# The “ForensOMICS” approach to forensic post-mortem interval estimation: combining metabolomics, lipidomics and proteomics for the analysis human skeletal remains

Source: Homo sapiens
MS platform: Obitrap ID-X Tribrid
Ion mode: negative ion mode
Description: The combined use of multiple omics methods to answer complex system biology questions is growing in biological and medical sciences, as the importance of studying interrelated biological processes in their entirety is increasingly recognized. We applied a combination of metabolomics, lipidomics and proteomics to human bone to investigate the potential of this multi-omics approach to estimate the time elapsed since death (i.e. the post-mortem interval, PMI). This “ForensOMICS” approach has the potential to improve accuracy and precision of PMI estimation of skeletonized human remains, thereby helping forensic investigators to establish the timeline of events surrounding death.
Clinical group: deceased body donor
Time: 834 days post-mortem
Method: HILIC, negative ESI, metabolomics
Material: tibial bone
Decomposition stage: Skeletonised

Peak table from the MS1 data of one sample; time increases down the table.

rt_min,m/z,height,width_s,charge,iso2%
12.31,413.189,2.5e4,31,-,-
12.31,527.288,2.5e4,9,-,-
12.33,794.758,3.6e4,4,1,-
12.33,838.781,3.5e4,14,-,-
12.34,1027.686,3.1e4,68,-,-
12.36,797.773,4.5e4,9,1,-
12.36,772.760,4.0e4,7,-,-
12.36,806.758,2.5e4,6,-,-
12.40,771.757,7.1e4,8,-,-
12.43,406.269,8.6e4,8,-,-
12.43,359.261,4.0e4,11,-,-
12.48,1116.877,3.0e4,4,1,-
12.49,1121.875,5.1e4,5,1,-
12.49,842.791,2.8e4,5,-,-
12.50,1028.687,2.5e4,28,1,-
12.51,1026.688,3.1e4,17,-,-
12.55,798.744,3.2e4,6,1,-
12.56,1091.844,5.8e4,21,-,-
12.56,808.773,5.0e4,6,1,-
12.56,822.611,3.3e4,13,-,-
12.56,696.859,2.7e4,68,-,-
12.56,601.377,2.5e4,8,-,-
12.57,660.823,3.0e4,10,-,-
12.57,873.699,2.5e4,28,1,-
12.58,757.753,2.9e4,6,-,-
12.58,758.754,2.5e4,10,-,-
12.61,945.646,1.2e5,21,-,-
12.61,1193.926,3.3e4,23,-,-
12.61,1148.001,3.0e4,6,1,-
12.61,411.285,2.4e4,18,-,-
12.63,484.328,3.9e4,21,-,-
12.63,1101.995,2.7e4,6,1,-
12.64,710.821,3.5e4,3,-,-
12.64,432.864,2.8e4,4,-,-
12.65,894.649,1.1e5,21,-,-
12.65,978.761,9.7e4,21,-,-
12.65,871.631,6.4e4,24,1,-
12.65,936.697,6.2e4,21,-,-
12.65,1092.846,5.4e4,20,-,-
12.65,913.678,3.9e4,22,-,-
12.65,938.699,3.4e4,11,-,-
12.65,832.564,3.3e4,25,-,-
12.65,969.643,3.0e4,10,-,-
12.65,1068.736,2.7e4,24,-,-
12.65,1111.854,2.5e4,20,-,-
12.65,874.611,4.3e4,23,-,-
12.66,409.289,5.2e4,22,1,-
12.67,1150.878,2.7e4,18,-,-
12.69,946.649,9.3e4,21,1,23
12.69,912.678,8.8e4,21,-,-
12.69,895.653,7.2e4,22,1,-
12.69,987.693,6.1e4,18,1,45
12.69,1085.907,4.3e4,4,-,-
12.69,982.676,3.3e4,15,-,-
12.70,881.662,7.9e4,110,-,-
12.70,1093.845,4.7e4,19,1,-
12.70,1050.800,4.3e4,20,1,73
12.70,751.408,2.8e4,21,-,-
12.71,1005.794,4.2e4,31,1,-
12.71,632.806,3.8e4,25,-,-
12.71,662.824,3.6e4,6,-,-
12.71,1109.854,2.6e4,21,-,-
12.72,979.758,9.0e4,21,1,-
12.72,1086.910,3.3e4,7,-,-
12.72,992.639,2.5e4,23,1,-
12.73,937.700,4.9e4,9,-,-
12.73,1049.797,4.8e4,19,-,-
12.74,831.561,5.4e4,23,-,-
12.75,1110.857,2.8e4,9,-,-
12.76,875.610,2.5e4,10,-,-
12.77,652.794,2.8e4,7,-,-
12.77,730.811,2.6e4,9,-,-
12.78,441.279,4.0e4,23,-,-
12.79,916.670,4.1e4,21,-,-
12.79,991.637,3.3e4,20,-,-
12.79,420.898,3.1e4,18,-,-
12.81,999.834,4.2e4,4,1,-
12.81,751.408,2.7e4,3,-,-
12.82,825.804,4.1e4,8,1,32
12.82,1053.881,4.0e4,6,1,-
12.82,842.792,2.6e4,5,-,-
12.82,486.880,2.6e4,6,-,-
12.82,527.288,2.4e4,9,-,-
12.87,799.789,7.1e4,7,1,24
12.97,832.655,3.3e4,5,-,-
12.97,724.870,2.9e4,6,-,-
12.97,709.362,2.7e4,4,-,-
12.97,896.653,3.9e4,14,-,-
12.97,666.840,2.5e4,46,-,-
12.98,648.850,2.4e4,8,-,-
13.01,979.672,1.0e5,72,-,-
13.01,916.671,4.3e4,7,-,-
13.01,1095.844,2.4e4,6,-,-
13.03,945.787,5.7e4,6,-,-
13.04,946.791,5.8e4,3,-,-
13.05,870.631,1.2e5,14,1,17
13.05,894.650,8.2e4,13,1,-
13.05,917.676,2.6e4,13,-,-
13.06,946.649,6.6e4,14,1,-
13.10,937.700,5.2e4,32,-,-
13.12,1068.810,2.4e4,24,-,-
13.13,1070.730,3.4e4,15,-,-
13.14,936.697,7.4e4,30,-,-
13.14,958.715,2.7e4,25,-,-
13.14,1068.736,2.7e4,53,-,-
13.14,689.392,2.4e4,13,-,-
13.16,1069.730,3.4e4,35,-,-
13.16,643.375,3.0e4,6,-,-
13.18,987.693,9.0e4,20,-,-
13.18,980.675,8.6e4,41,-,-
13.22,941.777,2.5e4,12,-,-
13.22,913.678,4.9e4,19,-,-
13.26,873.699,3.4e4,18,-,-
13.26,536.197,3.0e4,9,-,-
13.27,524.848,2.7e4,39,-,-
13.27,905.691,2.4e4,75,-,-
13.28,853.835,4.0e4,8,-,-
13.29,854.833,3.5e4,9,-,-
13.32,1053.881,4.5e4,6,1,36
13.33,999.835,8.1e4,6,1,31
13.34,827.819,4.6e4,7,1,-
13.35,675.389,2.9e4,26,-,-
13.36,1065.997,4.2e4,6,1,-
13.37,502.856,2.8e4,7,-,-
13.41,938.699,2.7e4,7,-,-
13.42,912.678,1.0e5,50,-,-
13.42,673.392,3.2e4,30,-,-
13.44,377.243,2.9e4,108,-,-
13.47,1080.011,3.4e4,6,1,-
13.49,502.856,3.0e4,4,-,-
13.50,656.809,2.8e4,36,-,-
13.59,1096.899,2.8e4,7,-,-
13.60,696.788,3.5e4,26,-,-
13.61,1194.926,2.7e4,12,-,-
13.62,762.765,2.5e4,53,-,-
13.63,1079.839,3.4e4,19,-,-
13.63,981.760,3.1e4,21,-,-
13.67,988.696,6.2e4,16,1,24
13.67,1067.808,3.2e4,44,-,-
13.68,923.709,6.0e4,6,-,-
13.71,946.650,2.7e4,31,1,-
13.73,1053.881,3.6e4,5,1,-
13.75,1110.856,3.6e4,6,-,-
13.76,1078.838,5.0e4,42,-,-
13.76,452.311,3.3e4,8,-,-
13.76,881.866,2.7e4,7,-,-
13.76,997.819,2.6e4,5,-,-
13.76,882.870,2.5e4,5,-,-
13.76,1068.809,2.4e4,30,-,-
13.79,628.800,3.7e4,4,-,-
13.85,979.758,1.2e5,86,1,-
13.85,1077.834,6.3e4,47,-,-
13.88,377.299,2.9e4,57,-,-
13.89,989.790,8.7e4,88,-,-
13.97,696.858,2.6e4,13,-,-
14.01,1111.855,3.1e4,41,-,-
14.01,1068.810,2.4e4,5,-,-
14.02,978.761,1.3e5,64,-,-
14.02,990.791,4.2e4,52,-,-
14.02,488.322,3.0e4,6,-,-
14.02,685.340,2.6e4,7,-,-
14.02,752.409,2.4e4,2,-,-
14.03,836.768,2.4e4,9,-,-
14.05,1181.893,2.5e4,16,-,-
14.05,560.811,2.4e4,6,-,-
14.17,1119.881,1.0e5,76,1,49
14.17,1055.774,4.3e4,65,-,-
14.17,560.809,2.6e4,8,-,-
14.26,1112.855,2.7e4,30,-,-
14.27,822.611,3.4e4,54,-,-
14.28,1122.886,2.7e4,27,-,-
14.30,1056.778,3.7e4,9,-,-
14.30,946.650,2.6e4,22,-,-
14.31,1109.854,4.1e4,68,-,-
14.37,937.699,2.5e4,12,-,-
14.40,1179.848,2.6e4,20,-,-
14.44,1029.833,2.5e4,45,-,-
14.48,956.649,2.7e4,16,-,-
14.59,832.761,2.5e4,35,-,-
14.64,680.735,2.5e4,22,-,-
14.77,502.857,2.6e4,5,-,-
